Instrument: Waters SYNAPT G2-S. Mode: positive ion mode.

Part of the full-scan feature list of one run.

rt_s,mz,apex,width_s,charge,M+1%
10,181.104,2.3e2,23,-,-
10,392.824,1.6e2,10,-,-
12,217.857,1.9e2,11,-,-
12,110.002,1.5e2,16,-,-
13,166.952,3.0e2,17,-,-
13,193.935,1.3e2,10,-,-
16,281.101,2.1e2,24,-,-
16,163.034,2.0e2,8,-,-
17,96.931,1.7e2,12,-,-
18,192.947,4.5e2,11,-,-
18,413.276,2.5e2,13,-,-
18,233.912,1.2e2,8,-,-
20,265.861,1.3e2,13,-,-
20,229.139,1.2e2,9,-,-
21,230.890,3.5e2,9,-,-
21,193.927,2.5e2,10,-,-
21,111.085,1.8e2,14,-,-
21,141.929,9.2e1,7,-,-
21,84.930,8.6e1,9,-,-
22,158.958,1.9e2,12,-,-
22,173.073,1.9e2,10,-,-
22,140.063,1.9e2,12,-,-
22,184.991,1.7e2,14,-,-
22,279.867,1.5e2,19,-,-
22,60.979,1.4e2,10,-,-
22,118.079,1.3e2,13,-,-
22,347.819,1.2e2,10,-,-
22,214.139,1.0e2,15,-,-
23,413.269,1.8e2,9,-,-
23,207.982,1.7e2,11,-,-
23,114.952,1.4e2,17,-,-
23,191.913,1.2e2,11,-,-
24,112.960,2.9e2,14,-,-
24,262.856,2.1e2,19,-,-
24,249.885,8.6e1,17,-,-
24,302.080,8.5e1,10,-,-
26,152.973,1.4e2,6,-,-
26,309.190,1.0e2,11,-,-
28,268.912,4.1e2,12,-,-
28,413.273,1.9e2,44,-,-
28,392.826,1.8e2,10,-,-
28,194.951,9.3e1,14,-,-
30,218.927,2.2e2,11,-,-
30,171.148,1.6e2,9,-,-
30,204.112,1.6e2,6,-,-
30,191.927,1.5e2,14,-,-
31,197.125,2.8e2,21,-,-
31,229.136,1.6e2,7,-,-
31,105.026,1.6e2,11,-,-
31,181.981,1.5e2,9,-,-
31,112.046,9.0e1,9,-,-
32,127.973,4.6e2,25,-,-
32,303.885,2.8e2,12,-,-
32,88.974,1.7e2,17,-,-
32,116.022,1.5e2,18,-,-
32,199.178,1.4e2,10,-,-
33,241.882,3.1e2,9,-,-
33,138.983,2.4e2,21,-,-
33,367.269,1.5e2,30,-,-
33,414.276,1.2e2,11,-,-
33,186.896,1.1e2,17,-,-
33,86.011,8.8e1,20,-,-
34,173.075,1.7e2,26,-,-
34,183.959,1.6e2,17,-,-
34,131.076,1.6e2,14,-,-
34,156.956,1.2e2,5,-,-
34,176.979,1.1e2,6,-,-
34,309.856,8.3e1,11,-,-
36,181.105,2.6e2,6,-,-
36,242.889,1.2e2,9,-,-
36,202.891,8.9e1,12,-,-
37,429.243,2.0e2,9,-,-
37,130.001,1.7e2,12,-,-
37,157.998,9.7e1,9,-,-
38,307.863,2.7e2,21,-,-
38,149.016,2.3e2,11,-,-
38,217.856,1.4e2,22,-,-
38,261.907,1.4e2,9,-,-
38,140.989,1.3e2,11,-,-
38,330.853,1.1e2,10,-,-
38,250.951,9.7e1,8,-,-
41,208.941,2.1e2,17,-,-
41,149.019,1.6e2,10,-,-
41,174.122,1.6e2,14,-,-
41,140.063,1.4e2,20,-,-
41,173.866,1.3e2,12,-,-
41,411.767,1.1e2,12,-,-
42,161.092,2.9e2,17,-,-
42,115.957,1.4e2,12,-,-
42,168.009,1.2e2,16,-,-
42,131.997,8.8e1,6,-,-
44,135.074,1.7e2,11,-,-
44,307.859,1.6e2,17,-,-
44,133.921,1.6e2,10,-,-
44,191.914,1.6e2,11,-,-
46,190.929,4.1e2,12,-,-
46,136.925,3.1e2,15,-,-
46,193.926,2.4e2,33,-,-
46,214.136,2.3e2,22,-,-
46,262.857,2.2e2,20,-,-
46,179.059,2.1e2,22,-,-
46,158.956,1.6e2,30,-,-
46,170.092,1.6e2,35,-,-
46,368.274,1.1e2,16,-,-
46,115.960,9.5e1,10,-,-
47,312.327,3.9e2,9,-,-
47,192.936,3.1e2,12,-,-
47,122.053,1.8e2,11,-,-
47,383.266,1.8e2,19,-,-
47,176.979,1.3e2,12,-,-
47,98.966,1.2e2,15,-,-
48,150.908,1.5e2,34,-,-
48,154.982,1.3e2,11,-,-
48,162.932,1.2e2,20,-,-
49,126.980,2.4e2,16,-,-
49,86.946,1.6e2,25,-,-
51,184.990,3.6e2,6,-,-
51,138.965,3.1e2,10,-,-
51,181.103,2.3e2,29,-,-
51,213.885,2.2e2,28,-,-
51,156.035,2.1e2,9,-,-
51,284.236,2.0e2,25,-,-
51,177.944,1.8e2,26,-,-
53,241.883,3.3e2,18,-,-
53,219.895,1.7e2,36,-,-
53,111.085,1.4e2,32,-,-
53,143.952,1.3e2,16,-,-
54,309.940,2.0e2,11,-,-
54,192.147,1.1e2,14,-,-
54,275.887,1.1e2,17,-,-
54,367.267,8.5e1,9,-,-
54,267.950,7.1e1,16,-,-
56,199.175,2.3e2,6,-,-
56,130.001,2.0e2,19,-,-
56,156.957,1.7e2,16,-,-
56,219.936,1.7e2,10,-,-
57,301.073,2.5e2,12,-,-
57,97.954,2.1e2,14,-,-
57,209.976,1.7e2,6,-,-
57,214.137,1.4e2,16,-,-
57,133.921,1.3e2,9,-,-
58,149.017,3.4e2,16,-,-
58,70.934,2.9e2,9,-,-
58,116.925,1.0e2,22,-,-
59,284.294,3.7e2,6,-,-
59,204.114,2.8e2,14,-,-
59,131.945,2.7e2,5,-,-
59,96.932,1.9e2,9,-,-
59,131.078,1.8e2,20,-,-
61,192.944,3.5e2,12,-,-
61,98.963,3.0e2,10,-,-
61,102.007,2.3e2,21,-,-
61,192.143,2.2e2,15,-,-
62,177.122,1.7e2,38,-,-
62,116.022,1.5e2,19,-,-
62,187.123,1.5e2,10,-,-
63,139.958,4.0e2,18,-,-
63,124.950,3.9e2,15,-,-
63,99.961,3.3e2,19,-,-
63,140.956,3.1e2,19,-,-
63,198.936,2.4e2,12,-,-
63,96.965,1.7e2,16,-,-
63,250.951,1.4e2,12,-,-
63,101.958,1.2e2,19,-,-
63,144.986,1.2e2,16,-,-
66,214.914,3.2e2,14,-,-
66,172.974,1.5e2,13,-,-
66,135.075,1.4e2,10,-,-
67,100.950,4.1e2,26,-,-
67,138.958,1.9e2,20,-,-
67,309.939,1.0e2,18,-,-
68,153.102,3.7e2,6,-,-
68,141.930,1.9e2,31,-,-
68,179.913,1.8e2,14,-,-
70,246.860,2.4e2,19,-,-
70,86.011,1.3e2,19,-,-
71,284.296,3.5e2,10,-,-
71,136.916,1.9e2,30,-,-
71,384.270,1.8e2,10,-,-
71,217.855,1.3e2,10,-,-
72,100.925,2.8e2,30,-,-
72,154.974,2.2e2,13,-,-
72,280.872,1.6e2,15,-,-
72,145.030,1.3e2,19,-,-
72,254.864,1.1e2,15,-,-
74,140.063,1.0e2,14,-,-
75,179.059,1.7e2,21,-,-
75,295.837,1.0e2,15,-,-
78,161.007,2.3e2,28,-,-
78,293.111,1.5e2,28,-,-
81,114.959,4.0e2,18,-,-
81,191.939,3.6e2,11,-,-
81,93.968,2.4e2,14,-,-
81,112.964,1.9e2,25,-,-
81,281.051,1.3e2,16,-,-
81,309.188,1.2e2,11,-,-
81,193.919,1.2e2,6,-,-
82,142.953,2.5e2,18,-,-
82,154.074,2.4e2,5,-,-
82,135.074,2.0e2,14,-,-
